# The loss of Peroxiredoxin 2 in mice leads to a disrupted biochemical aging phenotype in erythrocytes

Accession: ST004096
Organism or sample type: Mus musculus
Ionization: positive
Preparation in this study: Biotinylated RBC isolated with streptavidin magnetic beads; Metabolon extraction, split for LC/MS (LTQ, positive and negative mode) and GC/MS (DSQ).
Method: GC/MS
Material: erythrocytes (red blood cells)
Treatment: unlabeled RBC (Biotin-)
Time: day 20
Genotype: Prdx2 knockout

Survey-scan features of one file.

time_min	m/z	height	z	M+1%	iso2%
10.24	190.2	7.3e4	-	-	-
10.24	192.2	7.0e4	-	-	-
10.24	216.3	2.5e5	-	-	-
10.24	305.1	8.1e4	-	-	-
10.25	219.2	1.3e5	-	-	-
10.25	205.2	9.4e4	-	-	-
10.26	189.1	9.5e4	-	-	-
10.26	133.0	7.6e4	-	-	-
10.26	146.0	7.2e4	-	-	-
10.26	129.1	8.9e4	-	-	-
10.27	204.2	1.8e5	-	-	-
10.27	146.6	1.5e5	-	-	-
10.27	130.9	8.8e4	-	-	-
10.29	221.2	8.0e4	-	-	-
10.30	281.2	1.4e5	-	-	-
10.30	205.9	6.4e4	-	-	-
10.31	69.0	8.5e4	-	-	-
10.31	205.2	6.5e4	-	-	-
10.32	193.1	7.3e4	-	-	-
10.33	285.3	1.6e5	1	16	-
10.33	117.1	1.5e5	-	-	-
10.33	74.1	1.2e5	-	-	-
10.33	132.1	9.9e4	-	-	-
10.36	96.4	8.6e4	-	-	-
10.36	206.2	7.6e4	-	-	-
10.37	146.6	1.4e5	-	-	-
10.37	209.2	8.9e4	-	-	-
10.38	77.1	1.1e5	-	-	-
10.39	147.9	6.6e4	-	-	-
10.41	405.1	1.2e5	1	31	-
10.41	327.1	1.2e5	-	-	-
10.42	149.1	6.4e4	-	-	-
10.45	264.3	9.3e4	-	-	-
10.45	264.1	2.2e5	1	18	-
10.45	149.2	9.7e4	-	-	-
10.45	279.3	6.4e4	-	-	-
10.46	245.2	7.8e4	-	-	-
10.46	299.2	7.2e4	-	-	-
10.48	96.1	9.6e4	-	-	-
10.50	518.5	1.8e5	1	38	28
